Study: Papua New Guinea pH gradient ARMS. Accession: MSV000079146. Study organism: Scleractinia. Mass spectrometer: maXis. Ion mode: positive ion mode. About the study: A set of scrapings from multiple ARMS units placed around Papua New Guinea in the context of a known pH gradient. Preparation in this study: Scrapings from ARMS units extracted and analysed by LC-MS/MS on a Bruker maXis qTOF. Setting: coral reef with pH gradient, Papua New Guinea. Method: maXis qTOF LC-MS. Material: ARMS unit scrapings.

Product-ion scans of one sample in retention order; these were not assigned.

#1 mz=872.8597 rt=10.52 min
[770.818, 15]
[668.873, 20]
[666.852, 15]
[660.766, 16]
[634.897, 19]
[624.862, 18]
[599.831, 22]
[583.868, 15]
[566.894, 22]
[540.875, 16]
[530.869, 15]
[498.888, 15]
[430.912, 21]
[401.944, 19]
[365.175, 19]
[362.927, 35]
[308.864, 22]
[256.972, 16]
[244.948, 16]
[226.947, 100]
[200.941, 18]
[158.960, 42]

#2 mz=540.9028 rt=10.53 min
[483.349, 19]
[469.418, 12]
[430.194, 17]
[338.939, 15]
[336.936, 17]
[294.205, 14]
[273.184, 13]
[268.960, 15]
[267.097, 12]
[266.976, 14]
[265.965, 23]
[247.092, 16]
[243.943, 15]
[242.958, 12]
[228.952, 12]
[226.945, 53]
[200.951, 100]
[197.977, 15]
[158.961, 16]
[142.936, 41]
[135.000, 13]
[130.993, 13]

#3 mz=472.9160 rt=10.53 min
[471.361, 14]
[471.322, 16]
[467.949, 10]
[405.166, 15]
[399.171, 15]
[385.145, 9]
[363.159, 10]
[362.923, 13]
[336.938, 11]
[305.202, 11]
[293.240, 11]
[270.975, 10]
[268.960, 12]
[265.962, 26]
[226.947, 50]
[201.954, 33]
[200.951, 100]
[199.977, 17]
[197.976, 14]
[174.941, 14]
[158.961, 15]
[129.988, 15]

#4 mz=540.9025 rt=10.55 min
[539.366, 14]
[480.315, 18]
[471.324, 16]
[362.926, 15]
[360.938, 15]
[336.918, 25]
[314.886, 18]
[297.249, 16]
[295.950, 14]
[270.989, 29]
[263.125, 15]
[252.871, 17]
[243.944, 14]
[242.935, 21]
[226.951, 44]
[201.953, 17]
[200.954, 100]
[197.974, 15]
[142.932, 19]
[135.003, 22]
[132.994, 14]
[129.982, 39]

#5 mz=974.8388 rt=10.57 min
[838.825, 14]
[770.842, 15]
[702.856, 32]
[702.442, 14]
[701.925, 15]
[650.843, 13]
[635.876, 14]
[634.875, 50]
[567.916, 26]
[566.883, 58]
[499.894, 13]
[498.899, 52]
[437.165, 14]
[432.923, 15]
[432.894, 13]
[430.987, 19]
[430.910, 100]
[427.030, 13]
[362.927, 56]
[360.958, 15]
[226.948, 82]
[158.961, 28]

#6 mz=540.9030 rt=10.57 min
[539.386, 13]
[539.261, 11]
[401.258, 13]
[395.181, 12]
[379.235, 12]
[362.935, 11]
[336.942, 12]
[334.033, 11]
[327.154, 16]
[291.154, 13]
[265.966, 13]
[252.873, 15]
[242.918, 12]
[226.950, 37]
[201.960, 12]
[200.953, 100]
[197.976, 17]
[158.963, 34]
[142.935, 28]
[131.997, 14]
[129.985, 36]
[67.977, 11]

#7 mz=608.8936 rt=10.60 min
[606.436, 13]
[606.391, 14]
[491.267, 11]
[447.895, 12]
[430.918, 11]
[379.920, 12]
[336.928, 30]
[294.917, 12]
[271.986, 11]
[268.961, 11]
[265.965, 33]
[227.948, 11]
[226.951, 42]
[205.048, 17]
[200.952, 100]
[198.871, 12]
[197.974, 12]
[162.979, 14]
[159.962, 14]
[158.966, 30]
[129.986, 12]
[106.952, 12]

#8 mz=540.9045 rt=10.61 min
[510.251, 7]
[496.374, 10]
[471.331, 8]
[367.155, 7]
[353.200, 6]
[301.216, 6]
[291.884, 6]
[267.122, 8]
[265.970, 8]
[243.941, 8]
[242.932, 11]
[229.979, 6]
[228.954, 5]
[226.952, 25]
[201.951, 6]
[200.954, 100]
[158.963, 14]
[142.940, 15]
[135.003, 7]
[130.969, 7]
[129.986, 8]
[107.967, 9]

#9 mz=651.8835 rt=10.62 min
[557.789, 14]
[498.922, 14]
[472.900, 12]
[443.907, 16]
[420.866, 13]
[404.938, 12]
[399.132, 14]
[383.113, 12]
[362.918, 16]
[310.926, 21]
[307.969, 12]
[268.937, 12]
[259.905, 11]
[243.940, 40]
[242.916, 13]
[227.956, 15]
[226.955, 100]
[210.115, 14]
[200.948, 27]
[159.963, 14]
[132.988, 14]
[129.989, 16]

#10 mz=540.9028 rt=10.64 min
[539.323, 12]
[539.237, 6]
[503.300, 8]
[446.909, 9]
[391.352, 6]
[361.120, 8]
[336.924, 13]
[294.935, 6]
[268.959, 10]
[267.968, 8]
[265.965, 7]
[261.044, 6]
[243.949, 9]
[235.126, 7]
[226.947, 17]
[221.123, 7]
[200.952, 100]
[197.079, 8]
[174.950, 9]
[158.964, 19]
[134.999, 10]
[129.988, 9]

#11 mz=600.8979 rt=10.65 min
[566.890, 16]
[566.877, 17]
[498.903, 33]
[467.208, 16]
[465.214, 12]
[434.894, 13]
[430.920, 45]
[394.883, 11]
[367.177, 11]
[362.931, 40]
[336.933, 12]
[328.897, 14]
[294.939, 11]
[277.194, 14]
[265.965, 16]
[227.946, 12]
[226.953, 100]
[216.920, 16]
[205.077, 18]
[200.957, 14]
[173.071, 18]
[158.958, 39]

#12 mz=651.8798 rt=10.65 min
[555.201, 11]
[464.159, 15]
[461.102, 12]
[427.341, 11]
[420.886, 14]
[381.132, 13]
[353.842, 16]
[338.989, 13]
[313.211, 12]
[311.917, 12]
[294.945, 12]
[266.010, 11]
[265.971, 15]
[245.941, 11]
[244.952, 12]
[243.939, 22]
[242.928, 25]
[226.952, 100]
[200.952, 14]
[174.929, 13]
[158.967, 31]
[107.967, 11]

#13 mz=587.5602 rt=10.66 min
[584.388, 31]
[540.883, 37]
[502.887, 42]
[498.912, 67]
[474.918, 35]
[472.894, 37]
[436.839, 30]
[430.918, 58]
[404.930, 43]
[382.313, 37]
[373.996, 30]
[365.238, 31]
[362.942, 52]
[336.929, 37]
[318.854, 31]
[265.993, 29]
[265.966, 31]
[244.933, 34]
[227.964, 31]
[226.951, 100]
[158.959, 31]
[90.975, 31]

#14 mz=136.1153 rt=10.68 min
[134.094, 35]
[133.962, 6]
[132.075, 7]
[122.089, 16]
[121.968, 5]
[121.109, 10]
[121.087, 100]
[120.109, 9]
[120.080, 42]
[117.068, 6]
[117.053, 7]
[115.053, 6]
[108.091, 8]
[107.065, 8]
[106.064, 17]
[105.060, 7]
[103.053, 8]
[93.070, 7]
[91.053, 5]

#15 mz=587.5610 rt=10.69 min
[585.440, 27]
[515.472, 24]
[489.268, 29]
[472.890, 27]
[430.928, 25]
[411.858, 31]
[404.916, 30]
[337.909, 25]
[336.929, 37]
[298.924, 30]
[268.955, 32]
[265.963, 23]
[244.974, 35]
[235.138, 22]
[226.952, 100]
[202.959, 32]
[200.949, 27]
[197.977, 32]
[158.962, 71]
[129.984, 30]
[123.038, 27]
[104.104, 28]

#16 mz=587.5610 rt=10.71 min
[585.590, 20]
[585.532, 33]
[553.416, 21]
[541.458, 21]
[518.287, 20]
[404.926, 42]
[362.925, 48]
[338.927, 27]
[335.156, 19]
[332.905, 18]
[324.157, 26]
[279.112, 20]
[266.959, 25]
[265.969, 42]
[244.973, 27]
[243.944, 26]
[242.938, 21]
[226.950, 100]
[200.955, 31]
[159.967, 21]
[158.965, 43]
[132.985, 23]

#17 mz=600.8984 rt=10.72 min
[599.384, 14]
[566.892, 11]
[502.872, 16]
[498.906, 15]
[469.184, 12]
[465.343, 13]
[432.909, 12]
[430.911, 63]
[423.905, 11]
[383.880, 12]
[371.948, 12]
[362.923, 66]
[328.904, 11]
[297.027, 12]
[294.937, 14]
[259.910, 11]
[239.122, 16]
[228.951, 10]
[226.952, 100]
[158.963, 18]
[120.987, 12]
[104.061, 15]

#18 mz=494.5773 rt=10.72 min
[491.997, 51]
[482.071, 82]
[478.503, 77]
[441.281, 54]
[423.315, 69]
[385.179, 75]
[383.283, 77]
[358.994, 82]
[357.135, 54]
[352.922, 59]
[336.820, 90]
[335.193, 100]
[309.128, 54]
[283.016, 56]
[277.171, 89]
[271.799, 85]
[270.319, 85]
[243.950, 66]
[242.281, 90]
[230.951, 95]
[226.209, 67]
[149.088, 59]

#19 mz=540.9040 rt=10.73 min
[538.360, 8]
[535.096, 10]
[520.579, 12]
[496.347, 11]
[469.349, 11]
[403.145, 10]
[363.253, 7]
[316.974, 11]
[290.851, 9]
[265.962, 13]
[243.938, 8]
[226.958, 20]
[217.231, 11]
[204.926, 12]
[203.030, 12]
[200.955, 100]
[174.956, 11]
[173.087, 15]
[158.962, 18]
[134.996, 9]
[132.992, 11]
[95.083, 9]

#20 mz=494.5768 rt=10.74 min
[492.254, 41]
[490.383, 52]
[435.265, 59]
[382.310, 48]
[336.817, 54]
[318.784, 68]
[313.173, 77]
[284.290, 58]
[270.309, 80]
[242.284, 62]
[240.050, 44]
[226.950, 71]
[219.180, 100]
[219.103, 55]
[216.920, 55]
[181.084, 45]
[180.993, 62]
[167.106, 51]
[159.965, 71]
[158.968, 70]
[129.987, 64]
[111.114, 55]

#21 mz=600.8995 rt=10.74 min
[598.399, 13]
[598.304, 12]
[562.796, 16]
[529.375, 14]
[502.877, 17]
[498.904, 23]
[434.701, 12]
[430.915, 33]
[379.925, 13]
[378.882, 14]
[362.929, 55]
[336.926, 20]
[294.940, 29]
[291.238, 15]
[249.185, 15]
[243.935, 13]
[226.952, 100]
[200.956, 28]
[191.239, 11]
[162.079, 12]
[159.968, 14]
[158.963, 27]

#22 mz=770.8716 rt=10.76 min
[636.891, 5]
[567.913, 4]
[566.878, 9]
[498.905, 9]
[430.913, 29]
[363.938, 9]
[363.076, 4]
[362.929, 70]
[336.960, 5]
[294.997, 5]
[294.942, 13]
[227.953, 5]
[226.953, 100]
[158.965, 9]

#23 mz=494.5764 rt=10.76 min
[492.542, 49]
[492.285, 68]
[394.426, 95]
[357.134, 37]
[298.921, 57]
[290.177, 30]
[289.093, 63]
[281.142, 56]
[273.792, 43]
[243.942, 52]
[226.953, 73]
[200.957, 60]
[184.900, 61]
[158.964, 62]
[148.111, 57]
[129.987, 100]

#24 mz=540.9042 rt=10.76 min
[539.311, 14]
[538.606, 16]
[502.502, 15]
[401.944, 18]
[375.940, 15]
[362.934, 19]
[352.893, 15]
[348.863, 15]
[338.972, 18]
[336.931, 66]
[320.867, 15]
[295.945, 20]
[289.154, 17]
[268.945, 18]
[267.064, 17]
[265.959, 18]
[244.900, 16]
[226.949, 66]
[200.988, 16]
[200.953, 100]
[158.966, 22]
[129.987, 20]

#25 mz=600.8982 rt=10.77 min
[566.900, 10]
[541.279, 9]
[531.856, 9]
[502.226, 10]
[499.897, 9]
[498.895, 15]
[431.930, 7]
[430.919, 21]
[411.246, 9]
[404.918, 9]
[394.873, 7]
[363.933, 7]
[362.927, 60]
[354.893, 7]
[326.898, 9]
[302.212, 9]
[294.939, 26]
[261.090, 9]
[259.934, 9]
[227.959, 7]
[226.953, 100]
[158.967, 14]

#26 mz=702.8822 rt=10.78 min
[430.919, 12]
[362.930, 30]
[294.941, 16]
[227.957, 7]
[226.954, 100]
[158.966, 11]

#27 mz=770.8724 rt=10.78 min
[575.327, 5]
[566.880, 13]
[498.955, 5]
[498.898, 6]
[432.007, 4]
[431.923, 10]
[430.915, 47]
[364.935, 8]
[363.930, 19]
[362.931, 38]
[336.931, 4]
[294.940, 13]
[243.949, 4]
[227.956, 12]
[227.007, 5]
[226.953, 100]
[201.974, 5]
[200.952, 8]
[182.037, 5]
[173.077, 4]
[159.966, 5]
[158.966, 11]

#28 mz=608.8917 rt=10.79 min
[606.368, 7]
[515.936, 6]
[378.961, 7]
[363.171, 6]
[362.920, 6]
[336.928, 9]
[283.255, 9]
[273.144, 6]
[270.961, 7]
[267.969, 8]
[266.971, 13]
[265.956, 17]
[263.121, 8]
[243.930, 8]
[227.959, 7]
[226.955, 17]
[215.160, 7]
[210.081, 8]
[200.954, 100]
[165.091, 9]
[158.965, 29]
[135.008, 7]

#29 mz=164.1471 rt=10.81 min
[164.144, 10]
[150.124, 6]
[149.120, 13]
[148.110, 17]
[146.097, 14]
[136.112, 6]
[136.011, 6]
[135.105, 100]
[134.098, 63]
[130.062, 9]
[122.091, 10]
[121.082, 11]
[120.081, 15]
[117.073, 10]

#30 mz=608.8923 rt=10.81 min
[579.909, 13]
[575.341, 19]
[566.886, 13]
[472.921, 15]
[469.915, 14]
[447.906, 22]
[446.907, 14]
[406.949, 13]
[404.918, 24]
[401.945, 27]
[376.875, 16]
[362.931, 21]
[336.927, 81]
[270.973, 19]
[268.950, 16]
[265.960, 22]
[242.927, 22]
[235.130, 14]
[226.956, 33]
[201.969, 14]
[200.952, 100]
[136.086, 14]

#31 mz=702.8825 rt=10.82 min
[430.910, 10]
[362.928, 27]
[294.938, 15]
[227.958, 4]
[226.952, 100]
[158.965, 6]

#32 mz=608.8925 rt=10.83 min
[576.896, 15]
[430.938, 20]
[405.922, 18]
[404.910, 26]
[401.921, 32]
[393.307, 15]
[389.256, 17]
[363.943, 15]
[362.942, 27]
[362.933, 19]
[337.931, 15]
[336.929, 91]
[295.947, 16]
[281.131, 17]
[269.988, 16]
[265.962, 35]
[243.944, 15]
[226.956, 31]
[224.107, 16]
[200.952, 100]
[158.964, 17]
[106.952, 15]

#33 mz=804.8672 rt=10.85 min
[772.888, 13]
[770.889, 19]
[702.888, 21]
[694.951, 15]
[601.205, 17]
[566.906, 15]
[557.068, 12]
[533.019, 13]
[531.041, 14]
[529.881, 14]
[476.965, 12]
[472.923, 16]
[469.325, 17]
[466.260, 15]
[431.937, 22]
[430.924, 40]
[362.932, 38]
[354.897, 12]
[336.926, 14]
[226.956, 100]
[159.971, 14]
[158.965, 15]

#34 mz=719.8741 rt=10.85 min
[716.980, 10]
[655.251, 11]
[531.238, 9]
[475.272, 9]
[446.886, 9]
[445.936, 9]
[430.913, 10]
[404.930, 23]
[401.972, 13]
[379.921, 12]
[363.932, 10]
[352.900, 8]
[336.935, 9]
[311.936, 16]
[310.949, 13]
[294.946, 17]
[243.946, 16]
[242.929, 16]
[226.956, 100]
[200.958, 10]
[158.973, 24]
[57.976, 9]

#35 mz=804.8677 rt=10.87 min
[802.476, 12]
[801.642, 12]
[702.929, 17]
[702.883, 12]
[635.898, 16]
[634.943, 18]
[605.935, 13]
[600.943, 12]
[566.927, 24]
[532.901, 11]
[530.886, 11]
[498.942, 19]
[430.945, 30]
[420.930, 13]
[401.960, 12]
[362.955, 34]
[329.034, 12]
[299.114, 15]
[265.979, 13]
[226.968, 100]
[158.972, 23]
[90.978, 11]

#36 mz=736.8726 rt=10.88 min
[734.729, 10]
[702.930, 30]
[635.934, 10]
[634.927, 12]
[567.939, 12]
[566.927, 24]
[530.912, 10]
[529.977, 10]
[502.928, 11]
[472.943, 10]
[430.947, 43]
[363.967, 18]
[362.958, 38]
[349.945, 10]
[345.281, 15]
[336.969, 11]
[334.166, 13]
[326.069, 12]
[265.991, 10]
[227.965, 11]
[226.967, 100]
[158.977, 22]

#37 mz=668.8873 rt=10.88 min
[634.930, 18]
[566.930, 26]
[530.912, 11]
[499.964, 11]
[498.935, 19]
[464.893, 14]
[431.973, 11]
[430.945, 24]
[397.155, 10]
[394.953, 11]
[363.955, 13]
[362.954, 58]
[343.965, 15]
[327.934, 12]
[294.964, 14]
[267.991, 12]
[265.988, 14]
[260.919, 11]
[228.980, 11]
[227.975, 23]
[226.969, 100]
[158.975, 24]

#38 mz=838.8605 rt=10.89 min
[770.955, 10]
[758.966, 5]
[703.993, 6]
[702.932, 6]
[587.608, 8]
[566.962, 25]
[499.974, 8]
[499.965, 10]
[498.962, 43]
[432.964, 5]
[431.970, 6]
[431.050, 5]
[430.971, 100]
[413.314, 5]
[364.970, 7]
[363.980, 8]
[362.973, 73]
[336.975, 5]
[294.975, 13]
[228.989, 6]
[227.985, 7]
[226.981, 81]

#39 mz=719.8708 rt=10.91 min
[538.012, 14]
[514.924, 14]
[498.939, 13]
[475.252, 15]
[447.964, 13]
[431.438, 11]
[422.922, 13]
[420.948, 14]
[381.005, 11]
[379.975, 18]
[362.984, 19]
[326.043, 12]
[313.008, 11]
[310.970, 15]
[294.974, 19]
[243.971, 22]
[242.952, 12]
[226.982, 100]
[201.008, 11]
[158.986, 12]
[120.017, 13]
[107.985, 14]

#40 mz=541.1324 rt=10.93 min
[539.384, 6]
[539.371, 7]
[520.676, 6]
[362.984, 5]
[336.988, 6]
[307.150, 5]
[291.277, 6]
[268.988, 5]
[267.036, 6]
[266.012, 7]
[226.994, 10]
[203.004, 6]
[201.984, 6]
[200.989, 100]
[198.007, 6]
[175.981, 4]
[158.993, 15]
[135.027, 13]
[130.011, 6]

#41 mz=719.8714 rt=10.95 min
[592.946, 15]
[491.385, 15]
[463.031, 21]
[455.222, 16]
[393.363, 17]
[362.997, 38]
[343.194, 15]
[336.992, 22]
[311.991, 18]
[311.067, 17]
[310.989, 29]
[294.999, 22]
[291.219, 16]
[256.028, 20]
[254.095, 15]
[243.988, 36]
[242.973, 14]
[230.002, 18]
[227.999, 15]
[226.994, 100]
[158.994, 15]
[130.007, 15]

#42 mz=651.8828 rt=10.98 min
[649.572, 16]
[638.971, 13]
[515.843, 15]
[430.983, 13]
[379.980, 17]
[363.996, 14]
[362.984, 21]
[330.296, 15]
[311.993, 12]
[310.972, 14]
[297.323, 14]
[276.978, 16]
[266.012, 12]
[243.983, 28]
[242.974, 16]
[227.990, 16]
[226.990, 100]
[215.011, 14]
[200.984, 26]
[182.112, 13]
[158.994, 42]
[107.983, 29]

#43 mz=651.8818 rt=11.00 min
[582.377, 8]
[430.960, 11]
[409.230, 10]
[401.995, 10]
[363.967, 10]
[362.976, 11]
[353.944, 11]
[336.971, 11]
[310.971, 11]
[289.197, 11]
[274.176, 10]
[265.999, 8]
[264.984, 12]
[263.166, 11]
[257.974, 11]
[244.967, 8]
[242.955, 25]
[227.984, 13]
[226.985, 100]
[200.984, 10]
[197.999, 9]
[158.983, 32]

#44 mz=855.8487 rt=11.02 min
[828.728, 18]
[734.946, 18]
[627.932, 20]
[583.942, 19]
[582.930, 30]
[541.969, 20]
[516.946, 19]
[515.947, 30]
[514.948, 17]
[448.940, 18]
[447.960, 37]
[446.949, 26]
[430.966, 36]
[401.991, 19]
[362.964, 42]
[347.250, 19]
[336.963, 26]
[311.969, 26]
[265.985, 24]
[226.978, 100]
[181.118, 19]
[130.001, 18]

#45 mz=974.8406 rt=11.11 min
[906.845, 10]
[855.839, 9]
[839.026, 10]
[770.887, 21]
[709.127, 10]
[702.870, 29]
[636.885, 17]
[635.876, 11]
[635.540, 11]
[634.888, 35]
[567.891, 11]
[566.896, 67]
[565.065, 10]
[498.912, 45]
[432.934, 9]
[430.917, 100]
[429.743, 10]
[397.236, 9]
[362.929, 47]
[227.950, 11]
[226.956, 85]
[158.966, 11]

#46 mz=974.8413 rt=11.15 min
[770.861, 17]
[770.671, 17]
[702.862, 15]
[634.871, 22]
[615.581, 16]
[567.878, 24]
[566.892, 85]
[556.869, 13]
[500.917, 12]
[499.907, 21]
[498.900, 83]
[479.546, 12]
[431.920, 22]
[430.911, 100]
[362.928, 38]
[294.933, 19]
[242.915, 13]
[226.952, 89]
[216.916, 16]
[158.963, 25]
[145.957, 12]
[132.987, 13]

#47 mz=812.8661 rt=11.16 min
[741.835, 14]
[706.781, 15]
[673.875, 14]
[608.887, 14]
[605.902, 26]
[594.361, 17]
[566.876, 14]
[542.952, 14]
[540.892, 36]
[537.905, 16]
[512.984, 15]
[469.926, 16]
[458.262, 14]
[431.939, 14]
[404.903, 16]
[362.934, 16]
[337.107, 14]
[336.924, 18]
[333.161, 14]
[226.949, 100]
[158.964, 26]
[150.126, 38]

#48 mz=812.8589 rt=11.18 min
[677.873, 42]
[676.856, 54]
[640.829, 37]
[608.876, 50]
[605.906, 60]
[605.842, 38]
[573.175, 37]
[544.042, 42]
[540.897, 73]
[498.925, 42]
[473.906, 40]
[430.914, 38]
[404.914, 54]
[362.929, 57]
[333.168, 35]
[265.973, 44]
[265.950, 35]
[227.954, 46]
[226.948, 60]
[221.969, 38]
[158.963, 100]
[150.129, 37]

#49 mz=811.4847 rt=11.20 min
[651.879, 26]
[634.862, 18]
[561.027, 16]
[516.898, 17]
[514.878, 18]
[498.898, 20]
[469.918, 31]
[406.959, 21]
[404.913, 51]
[401.932, 40]
[362.922, 29]
[336.920, 71]
[332.260, 18]
[306.205, 20]
[294.936, 18]
[265.958, 38]
[227.950, 19]
[226.984, 21]
[226.951, 100]
[200.951, 28]
[158.964, 20]
[134.995, 19]

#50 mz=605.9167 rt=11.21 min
[603.401, 20]
[535.419, 21]
[405.311, 17]
[404.922, 16]
[378.929, 14]
[336.931, 19]
[336.920, 16]
[304.963, 21]
[298.908, 18]
[268.935, 32]
[266.960, 21]
[265.964, 64]
[264.964, 14]
[230.974, 16]
[226.954, 55]
[200.950, 100]
[197.970, 38]
[174.941, 15]
[164.938, 16]
[150.129, 24]
[129.988, 22]
[128.107, 16]

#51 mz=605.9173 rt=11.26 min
[507.121, 13]
[436.882, 14]
[434.889, 15]
[401.277, 15]
[375.932, 20]
[352.901, 16]
[336.939, 28]
[310.906, 16]
[300.961, 15]
[284.902, 15]
[265.992, 17]
[265.958, 47]
[257.115, 13]
[244.950, 14]
[226.949, 39]
[208.096, 16]
[200.951, 100]
[197.981, 17]
[158.993, 17]
[158.959, 22]
[129.987, 25]
[128.950, 13]

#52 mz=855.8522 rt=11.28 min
[804.818, 20]
[787.595, 19]
[742.862, 17]
[692.853, 17]
[647.875, 17]
[566.908, 24]
[556.859, 17]
[531.533, 21]
[515.913, 18]
[447.899, 31]
[430.912, 54]
[404.917, 41]
[397.241, 19]
[379.928, 17]
[362.927, 40]
[337.928, 17]
[270.970, 18]
[243.939, 25]
[228.961, 17]
[226.949, 100]
[158.961, 20]
[129.983, 18]

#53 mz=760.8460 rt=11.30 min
[758.495, 19]
[757.470, 15]
[571.877, 15]
[558.855, 14]
[541.925, 15]
[502.871, 15]
[498.947, 16]
[432.909, 17]
[431.921, 17]
[430.913, 26]
[422.869, 14]
[420.875, 30]
[366.907, 14]
[362.921, 52]
[352.890, 28]
[336.923, 20]
[254.098, 17]
[250.104, 14]
[249.148, 14]
[226.949, 100]
[200.951, 24]
[158.960, 17]

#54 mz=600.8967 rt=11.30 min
[598.251, 14]
[538.239, 12]
[535.477, 12]
[499.905, 14]
[498.904, 31]
[432.910, 13]
[431.921, 12]
[430.911, 46]
[402.354, 12]
[399.966, 15]
[363.928, 16]
[362.921, 64]
[328.909, 16]
[319.210, 12]
[294.941, 19]
[291.075, 11]
[270.974, 11]
[227.949, 12]
[226.950, 100]
[200.946, 12]
[158.964, 27]
[90.974, 11]

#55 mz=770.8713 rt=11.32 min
[768.188, 7]
[702.854, 9]
[648.816, 10]
[635.896, 6]
[634.871, 24]
[566.985, 9]
[566.889, 35]
[501.911, 6]
[499.904, 11]
[498.898, 56]
[431.911, 11]
[430.908, 87]
[413.261, 11]
[364.926, 14]
[363.928, 14]
[362.922, 100]
[294.941, 14]
[265.115, 7]
[226.949, 58]
[190.912, 7]
[158.963, 17]
[92.123, 7]

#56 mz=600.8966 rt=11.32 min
[566.880, 16]
[535.439, 12]
[531.523, 12]
[530.532, 13]
[502.880, 19]
[498.903, 26]
[447.544, 13]
[437.880, 12]
[434.886, 12]
[432.926, 18]
[431.926, 13]
[430.908, 90]
[377.024, 15]
[362.922, 50]
[358.662, 18]
[312.145, 12]
[294.937, 20]
[265.955, 11]
[242.917, 12]
[226.949, 100]
[189.077, 14]
[158.960, 26]

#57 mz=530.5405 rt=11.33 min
[513.738, 11]
[485.283, 13]
[473.280, 12]
[463.168, 13]
[410.288, 10]
[391.269, 11]
[381.167, 19]
[362.926, 10]
[267.971, 12]
[267.109, 12]
[264.141, 17]
[250.151, 12]
[243.939, 10]
[227.956, 17]
[226.949, 77]
[200.949, 13]
[159.967, 13]
[158.962, 100]
[150.124, 12]
[130.010, 13]
[111.113, 12]
[90.986, 13]

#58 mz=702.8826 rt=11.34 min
[566.887, 5]
[498.897, 9]
[430.909, 15]
[362.922, 39]
[294.934, 13]
[228.958, 4]
[227.951, 12]
[226.950, 100]
[158.960, 16]
[90.974, 5]

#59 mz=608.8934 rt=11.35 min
[606.348, 16]
[515.887, 28]
[472.885, 18]
[460.999, 19]
[447.898, 26]
[434.882, 16]
[430.917, 23]
[404.912, 39]
[354.910, 16]
[338.912, 15]
[337.928, 15]
[336.925, 100]
[333.948, 15]
[268.932, 19]
[266.956, 16]
[250.166, 14]
[242.927, 14]
[226.947, 64]
[200.950, 62]
[158.964, 33]
[150.126, 16]
[129.989, 18]

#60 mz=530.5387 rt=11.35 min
[495.330, 17]
[424.199, 12]
[416.106, 14]
[362.921, 13]
[357.047, 15]
[332.125, 12]
[301.140, 17]
[294.921, 15]
[283.257, 14]
[249.157, 13]
[233.025, 13]
[228.948, 16]
[227.949, 15]
[226.950, 100]
[197.071, 16]
[189.055, 12]
[175.950, 15]
[158.965, 62]
[139.897, 15]
[136.051, 17]
[134.999, 16]
[120.986, 18]

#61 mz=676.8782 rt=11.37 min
[651.843, 29]
[579.914, 27]
[566.872, 23]
[540.891, 32]
[537.894, 23]
[492.335, 23]
[474.952, 24]
[472.900, 81]
[430.906, 35]
[405.934, 29]
[404.916, 94]
[401.931, 45]
[336.931, 100]
[311.927, 43]
[294.934, 51]
[270.970, 24]
[267.951, 24]
[265.962, 26]
[242.923, 29]
[226.951, 60]
[200.952, 57]
[174.934, 27]

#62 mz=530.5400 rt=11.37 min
[527.410, 11]
[484.357, 12]
[482.388, 10]
[432.068, 15]
[430.901, 10]
[397.108, 9]
[393.290, 11]
[325.129, 11]
[264.127, 13]
[261.138, 10]
[249.160, 11]
[228.963, 10]
[226.949, 100]
[201.951, 10]
[194.113, 9]
[191.030, 9]
[163.105, 13]
[161.012, 9]
[159.961, 14]
[158.963, 67]
[140.955, 10]
[107.082, 18]

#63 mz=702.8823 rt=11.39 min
[430.909, 16]
[363.929, 5]
[362.923, 33]
[295.942, 4]
[294.936, 11]
[228.955, 6]
[227.956, 9]
[226.949, 100]
[158.962, 13]
